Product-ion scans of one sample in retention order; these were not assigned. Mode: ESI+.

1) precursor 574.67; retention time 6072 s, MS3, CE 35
<moz>558.6847 320.2906 559.7401 322.4731 306.3665 262.4111 321.3369 312.2709 556.6144 211.3552 307.2962 422.6018 323.3845 570.8571 476.4217 304.0347 546.5132 295.4633</moz>
<intensity>100 41 38 29 17 16 14 13 12 9 8 8 8 8 7 7 6 6</intensity>

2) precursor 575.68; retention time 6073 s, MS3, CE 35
<moz>559.5464 558.5909 440.8544 320.6096 322.2303 304.3961 407.4954 262.3229 323.3571 268.2885 314.5041 249.2589 321.5350 263.4146 288.3815 560.5693 478.5414 450.5251</moz>
<intensity>100 84 24 20 20 20 20 19 15 15 14 12 12 11 10 10 10 9</intensity>

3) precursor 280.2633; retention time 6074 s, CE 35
<moz>264.1775 246.2954 263.1793 245.2805 166.1463 222.1901 168.0514 190.2332 185.2031</moz>
<intensity>100 47 21 10 2 2 2 2 2</intensity>

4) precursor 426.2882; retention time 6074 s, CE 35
<moz>407.8323 395.3534 364.3300 282.1307 297.1257 320.0815 398.4722 296.2281 372.9161 390.9459 134.0497 133.0594 409.4063 291.2888 326.2441 365.4427 267.0718 245.1471</moz>
<intensity>100 66 52 51 49 43 41 38 34 32 31 29 26 25 25 23 18 17</intensity>

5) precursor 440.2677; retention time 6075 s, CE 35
<moz>422.2411 423.2195 404.7715 295.0838 387.1369 142.9118 385.8662 155.0031 297.1295 265.0197 356.3632 311.2047 197.1938 409.4029 390.9516 315.0318 269.1835 281.3341</moz>
<intensity>100 48 38 17 15 15 12 11 10 9 9 9 8 7 7 6 6 6</intensity>

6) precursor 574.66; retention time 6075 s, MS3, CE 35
<moz>558.7326 322.3998 559.7363 320.3398 556.5685 321.6942 262.3680 295.0986 540.5797 238.0411 312.2051 302.2833 392.5682 448.3968 306.3425 236.1922 519.8745 261.3282</moz>
<intensity>100 29 20 12 8 7 4 4 4 4 3 3 3 3 2 2 2 2</intensity>

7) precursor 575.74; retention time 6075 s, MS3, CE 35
<moz>559.0568 559.8271 558.2614 321.4668 477.5687 322.4896 540.8335 320.7255 303.4020 323.4194 305.6768 209.1753 260.1219 325.1632 315.2946 304.6069 307.3817 169.9637</moz>
<intensity>100 77 54 40 23 20 18 18 17 13 11 8 8 7 7 7 5 5</intensity>

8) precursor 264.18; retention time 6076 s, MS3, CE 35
<moz>246.3095 190.1424 164.1367 176.0918 150.2275 162.1256 149.0881 136.0438 135.0239 189.0788 138.1431 94.9706 175.1804 134.1195 204.0960</moz>
<intensity>100 7 5 4 4 4 4 3 3 3 3 3 2 2 2</intensity>

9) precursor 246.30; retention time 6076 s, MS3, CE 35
<moz>161.0795 162.1119 176.1469 190.2833 148.0388 110.0096 132.9767 189.2714 204.1681 174.9183 218.3543 164.1091 152.2748 135.1533 217.2487 150.9748 96.9460 109.0552</moz>
<intensity>100 100 83 66 60 59 52 49 47 46 27 25 18 18 17 17 13 13</intensity>

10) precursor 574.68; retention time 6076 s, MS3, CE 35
<moz>558.6833 559.6190 322.3615 557.8823 304.3861 312.3783 306.3589 320.3919 313.3208 262.3911 556.5020 295.1968 204.1751 476.6414 546.6996 392.7579 302.4909 214.0965</moz>
<intensity>100 56 33 25 22 17 17 12 10 10 9 9 8 8 6 6 5 4</intensity>

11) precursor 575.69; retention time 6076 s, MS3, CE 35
<moz>559.6017 322.3831 321.7669 491.7859 378.5316 446.3358 557.8028 320.3004 262.3780 239.2691 463.5145 462.5842 263.2360 205.0915 558.8915 304.2108 238.1897 366.5054</moz>
<intensity>100 75 58 48 35 31 25 25 21 20 20 19 18 15 14 14 13 12</intensity>

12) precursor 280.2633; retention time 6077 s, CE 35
<moz>264.2968 246.2840 161.1306 121.0347</moz>
<intensity>100 55 3 3</intensity>

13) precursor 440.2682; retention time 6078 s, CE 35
<moz>422.2769 183.0182 391.2140 421.2224 408.1821 423.1136 409.2071 389.3940 277.2270 387.2250 339.2144 374.0692 371.1389 334.1796 278.2258 384.2877 405.2949 353.3413</moz>
<intensity>100 25 20 18 18 17 16 14 13 13 10 9 8 8 7 7 6 6</intensity>

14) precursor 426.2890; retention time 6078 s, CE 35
<moz>408.2689 407.3976 391.2115 390.3329 281.2254 409.0964 263.2788 398.0898 169.1673 254.3192 376.9665 366.3540 395.3955 357.2059 198.1302 215.1123 361.3667 179.9246</moz>
<intensity>100 22 20 17 15 14 14 11 10 10 9 8 8 7 7 6 6 6</intensity>

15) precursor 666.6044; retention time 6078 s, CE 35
<moz>522.6603 494.5031 610.4344 648.3869 649.2349 383.4177 539.7078 521.7498 617.4866 423.7479 630.2372 540.3925 616.6177 560.3264 594.5983 606.2798 580.5943 581.9648</moz>
<intensity>100 79 39 35 33 33 31 31 30 18 16 16 15 15 14 13 13 12</intensity>

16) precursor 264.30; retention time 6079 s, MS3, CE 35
<moz>246.1975 190.1291 121.9977 149.2707 150.0748 162.2138 178.2682 152.0592 148.2574 206.2592 94.8889 147.0565 135.1918 137.0676</moz>
<intensity>100 4 4 3 3 3 3 3 3 2 2 2 2 2</intensity>

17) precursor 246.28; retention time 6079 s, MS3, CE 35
<moz>162.1231 176.1236 190.1040 218.1967 188.9281 175.1900 161.2617 150.0885 149.1590 164.1289 148.0156 147.0784 133.1040 204.2286 121.1407 81.0833 119.1480 94.9787</moz>
<intensity>100 94 81 68 63 58 53 44 40 35 34 31 31 28 25 22 19 14</intensity>

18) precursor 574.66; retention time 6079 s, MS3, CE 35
<moz>558.6099 322.2968 559.6447 320.1083 304.3596 294.9783 312.4086 290.9678 365.5153 212.2495 529.2669 311.5176 407.8315 464.6472 519.6872 249.1832 513.3489 463.3096</moz>
<intensity>100 98 85 42 28 23 13 12 11 10 10 10 9 7 6 6 6 6</intensity>

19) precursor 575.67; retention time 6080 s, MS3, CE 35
<moz>558.7478 559.7036 322.2631 302.1491 447.1765 320.5804 295.2478 560.3871 557.2958 196.1601 323.1213 303.4078 202.3373 453.7969 263.3513 432.1388 297.2430 178.8415</moz>
<intensity>100 95 44 36 24 24 22 21 19 15 15 15 14 13 13 9 8 8</intensity>

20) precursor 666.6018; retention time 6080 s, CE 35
<moz>522.6245 521.6780 494.5479 648.4400 384.3537 540.0488 610.4946 647.6988 388.6794 578.6790 561.5692 553.8812 617.5652 379.9089 630.2825 594.9885 492.8259 608.8301</moz>
<intensity>100 54 33 31 30 26 12 10 9 8 7 7 6 6 6 6 5 5</intensity>

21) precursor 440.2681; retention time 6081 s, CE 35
<moz>422.2941 405.1402 423.2083 409.2466 384.6991 403.7646 358.2651 181.1359 353.3437 232.9756 271.3403 375.2508 425.4593 357.1905 408.1679 365.3793 335.3604 395.1725</moz>
<intensity>100 38 25 18 13 12 11 9 9 8 8 7 7 6 6 6 5 5</intensity>

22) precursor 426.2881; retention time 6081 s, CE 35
<moz>408.2879 255.3102 395.4407 377.2713 329.3181 194.2497 221.2218 384.9439 326.2701 242.2566 314.3248 159.0919 316.2674 206.8655</moz>
<intensity>100 30 19 18 14 12 11 11 10 8 8 6 5 4</intensity>

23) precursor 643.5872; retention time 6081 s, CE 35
<moz>626.3438 607.4555 567.9609 625.0901 288.2684 612.7477 459.4797 557.2705 507.0914 374.3831 434.3212 304.0535 433.1236 598.6324 219.1498 483.8509 588.3643 414.0756</moz>
<intensity>100 37 35 34 34 25 23 22 21 20 18 17 16 16 15 15 12 12</intensity>

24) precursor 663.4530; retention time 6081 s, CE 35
<moz>607.4348 551.4080 495.3571 645.6654</moz>
<intensity>100 45 6 2</intensity>

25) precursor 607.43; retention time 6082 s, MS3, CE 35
<moz>551.2955 495.3392</moz>
<intensity>100 30</intensity>

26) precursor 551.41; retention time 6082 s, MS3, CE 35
<moz>495.2723 439.2969</moz>
<intensity>100 3</intensity>

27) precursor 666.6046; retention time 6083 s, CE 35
<moz>540.2752 522.6445 610.4306 384.4358 521.8593 648.4509 538.9219 383.2797 390.2485 547.1432 622.4337 412.4702 617.2231 630.1068 580.2546 554.4586 578.2357 609.7171</moz>
<intensity>100 89 50 49 38 34 24 21 18 14 13 13 9 9 8 8 8 7</intensity>

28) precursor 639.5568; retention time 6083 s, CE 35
<moz>621.6002 622.3821 389.4072 611.5285 612.6343 407.2115 591.4885 371.9991 594.9797 370.9993 608.2676 573.4047 623.3859 369.6528 411.9084 372.6867 225.1700 390.2544</moz>
<intensity>100 66 49 24 23 20 19 14 13 12 12 11 10 9 8 8 7 6</intensity>

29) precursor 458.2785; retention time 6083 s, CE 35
<moz>440.2633 439.3530 441.4213 427.1449 408.9419 423.1982 395.3047 413.3975 412.1755 394.2226 313.0344 207.1147 426.1718 422.2711 397.4076 206.0184 367.2210 302.1071</moz>
<intensity>100 53 51 28 18 16 14 14 13 10 10 8 8 8 7 7 6 6</intensity>

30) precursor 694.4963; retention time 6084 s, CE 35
<moz>663.4692 607.3964 675.7546</moz>
<intensity>100 4 2</intensity>

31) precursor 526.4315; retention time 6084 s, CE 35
<moz>509.1664 327.2485 477.2032 509.8364 271.0613 278.9117 481.4847 457.9610 432.9638 459.2684 229.0631 423.3831 357.6710 328.3313</moz>
<intensity>100 20 9 8 5 4 4 3 3 3 2 2 2 2</intensity>

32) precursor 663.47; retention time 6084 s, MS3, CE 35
<moz>607.3506 551.4050 495.4161</moz>
<intensity>100 60 3</intensity>

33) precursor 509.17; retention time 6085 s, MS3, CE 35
<moz>327.2875 315.3232 421.4606 270.7932 176.8703 369.3868 472.6039 239.3185 311.2177 301.1831 170.2546 309.2844 358.7719 465.4538 452.8577 377.1581 267.9090 183.1973</moz>
<intensity>100 41 40 22 20 14 11 9 9 7 7 5 5 4 4 3 3 3</intensity>

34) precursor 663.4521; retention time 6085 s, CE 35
<moz>607.3451 551.3117 495.2885</moz>
<intensity>100 49 6</intensity>

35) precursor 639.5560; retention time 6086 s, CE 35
<moz>622.6221 621.5916 612.5154 389.6675 371.2800 611.5438 388.7507 406.8188 372.1655 623.5198 387.1117 524.6276 604.4221 408.0454 531.3854 552.8517 603.5226 476.5507</moz>
<intensity>100 71 35 34 29 28 14 12 11 11 11 9 8 8 7 7 7 6</intensity>

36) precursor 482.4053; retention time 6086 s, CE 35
<moz>465.3389 433.3248 283.2429 451.4223 442.1313</moz>
<intensity>100 4 3 3 2</intensity>

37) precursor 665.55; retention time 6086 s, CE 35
<moz>521.4886 539.0680 609.4492 647.4265 559.6022 553.3212 400.8019 648.3864 608.4119 629.9082 605.6003 539.7932 561.7192 423.3026</moz>
<intensity>100 27 22 9 7 6 5 4 3 3 2 2 2 2</intensity>

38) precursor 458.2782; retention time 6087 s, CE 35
<moz>441.2471 440.1668 422.4291 439.3504 427.2762 417.1442 397.2828 409.2434 353.1915 395.1236 187.0395 179.1677 177.0498 411.6868 389.1471 388.2341 279.2729 240.1868</moz>
<intensity>100 94 74 55 26 24 20 20 18 16 16 15 14 14 13 13 13 12</intensity>

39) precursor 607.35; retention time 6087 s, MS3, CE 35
<moz>551.3879 495.2649</moz>
<intensity>100 29</intensity>

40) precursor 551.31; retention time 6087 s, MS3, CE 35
<moz>495.3543</moz>
<intensity>100</intensity>

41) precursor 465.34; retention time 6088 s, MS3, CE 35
<moz>283.1317 271.0577 314.7742 301.0878 221.1318 226.8837 267.4592 421.4117 264.9988 270.0866 447.2532 238.9748 248.9265 377.5522 177.0747 325.2314</moz>
<intensity>100 32 25 19 17 14 13 10 9 9 9 6 6 5 4 4</intensity>

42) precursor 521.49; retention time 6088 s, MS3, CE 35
<moz>269.1381 505.5182 275.5728 267.2417 191.0002 177.0139 479.5866 272.0640 152.8588 201.3741 503.6191 407.7862 279.5645</moz>
<intensity>100 53 14 10 9 7 7 7 6 5 5 2 2</intensity>

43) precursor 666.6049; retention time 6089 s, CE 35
<moz>649.6218 523.6745 541.1474 385.4427 425.4369 650.9836 631.7998 568.0848 618.7018 639.8865 621.1673 397.6808 224.7621 426.2622 323.1946 473.1966 469.5602 537.3591</moz>
<intensity>100 79 69 40 39 37 36 33 30 24 22 22 21 20 19 18 17 17</intensity>

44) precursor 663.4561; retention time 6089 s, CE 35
<moz>607.3595 551.3912 645.4142 495.3868</moz>
<intensity>100 59 7 6</intensity>

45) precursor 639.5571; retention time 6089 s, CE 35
<moz>622.5437 621.6136 623.3968 612.5978 371.4240 372.3401 389.1922 408.0650 611.5967 387.2056 390.1536 341.3712 573.4714 552.0240 204.9858 311.1180 524.5515 406.8994</moz>
<intensity>100 53 43 40 37 30 30 22 22 19 14 9 9 8 8 8 8 8</intensity>

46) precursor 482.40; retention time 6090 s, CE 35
<moz>465.2244 283.1302 270.9588 300.2009 446.5242 451.0887</moz>
<intensity>100 8 4 3 2 2</intensity>

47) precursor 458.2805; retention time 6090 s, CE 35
<moz>440.2548 441.2257 439.3848 409.1617 427.0578 277.6989 411.2182 422.1037 421.0723 395.2696 423.3423 426.4329 413.0404 364.1243 380.3794 389.9244 386.0918 365.4214</moz>
<intensity>100 50 47 40 26 23 18 18 16 14 12 12 12 12 11 11 10 9</intensity>

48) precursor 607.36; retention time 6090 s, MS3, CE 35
<moz>551.3654 495.4076</moz>
<intensity>100 32</intensity>

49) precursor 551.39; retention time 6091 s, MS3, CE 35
<moz>495.3575 439.5576</moz>
<intensity>100 2</intensity>

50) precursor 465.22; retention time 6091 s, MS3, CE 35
<moz>283.1854 176.8944 315.0281 270.9521 133.0626 421.6222 190.8446 332.9999 188.9160 301.1843 238.9541 172.2559 221.1444 364.5405 218.4730 311.4318 179.2821 403.2711</moz>
<intensity>100 36 20 12 10 9 8 6 4 4 4 4 3 3 3 3 3 2</intensity>

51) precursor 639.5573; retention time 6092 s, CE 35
<moz>621.6522 389.3092 523.5280 611.5489 371.3361 621.0410 369.2764 583.3004 372.9349 425.0386 406.9513 540.9799 341.2263 604.5347 525.4403 451.4946 219.0287 453.3892</moz>
<intensity>100 45 40 33 26 22 16 11 11 8 8 7 6 6 5 5 5 5</intensity>

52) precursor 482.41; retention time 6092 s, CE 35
<moz>465.3169 464.6585 283.1154 451.2277 442.0007 446.3825</moz>
<intensity>100 26 8 6 3 2</intensity>

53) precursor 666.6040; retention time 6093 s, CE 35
<moz>663.7841 458.4114 623.8763 522.5966 525.8986 597.1251 523.5945 521.3027 369.3698 649.6660 551.0641</moz>
<intensity>100 76 72 50 48 45 30 25 25 21 16</intensity>

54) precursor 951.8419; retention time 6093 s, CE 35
<moz>935.8688 431.0779 667.8209 429.3225 830.7249 701.5396 723.9832 916.6833 516.8514 548.0492 724.8282 889.8828 880.3431 557.3390 713.3226 831.6295</moz>
<intensity>100 17 14 13 12 9 7 7 7 6 5 5 4 4 3 2</intensity>

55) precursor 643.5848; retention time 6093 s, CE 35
<moz>627.1248 523.1646 626.1849 609.3467 419.2568 287.2545 577.6258 237.0307 459.3127 540.6864 389.1509 613.3762 595.1176 521.0374 608.4492 377.4254 441.2526 588.9460</moz>
<intensity>100 37 13 10 9 8 6 5 5 5 4 4 4 3 3 3 3 3</intensity>

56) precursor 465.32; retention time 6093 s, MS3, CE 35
<moz>283.1161 315.1141 271.1174 177.1322 226.9009 377.0860 409.1881 132.9169 195.0891 421.2989 256.0268 257.3783</moz>
<intensity>100 29 19 10 7 6 5 3 3 3 2 2</intensity>

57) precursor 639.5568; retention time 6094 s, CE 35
<moz>621.6063 611.4606 389.3343 371.4117 563.2459 581.0550 541.1229 407.2737 231.2506 495.4471 525.3906 581.8425 388.3753 565.6568 429.2081 218.9628 603.6524 569.3884</moz>
<intensity>100 76 53 51 24 18 18 17 17 16 15 15 13 12 11 10 10 10</intensity>

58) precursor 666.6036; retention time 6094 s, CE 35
<moz>649.5831 625.5116 523.5367 417.3992 631.7939 384.1934 331.3913 569.2126 374.9358 544.2130 610.8840 599.3976 377.2265 597.0928 443.2908 626.5492 580.4050 597.8401</moz>
<intensity>100 49 46 38 28 25 24 23 21 18 17 16 16 15 14 12 12 12</intensity>

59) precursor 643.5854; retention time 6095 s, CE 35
<moz>627.3013 523.2162 595.3953 591.4412 419.2285 409.4134 626.3237 609.3463 613.5430 294.2688 534.4625 483.3098 441.2802 517.4158 434.1290 582.4282 608.3867 590.5522</moz>
<intensity>100 77 14 13 11 10 10 9 8 6 6 6 5 4 4 4 4 4</intensity>

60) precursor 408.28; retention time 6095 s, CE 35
<moz>377.2094 390.3885 391.2589 195.0437 358.9677 389.3636 273.9079 185.1956 363.2430 177.1981 373.3182 135.0420 207.0579 350.3498 316.9799 323.1409</moz>
<intensity>100 32 14 13 10 7 7 7 5 4 4 3 3 3 2 2</intensity>

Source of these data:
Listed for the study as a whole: food metagenome, blank sample
Acquired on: LTQ-FT (Thermo Fisher Scientific)
Sample: organism: food metagenome; food: Yogurt
Data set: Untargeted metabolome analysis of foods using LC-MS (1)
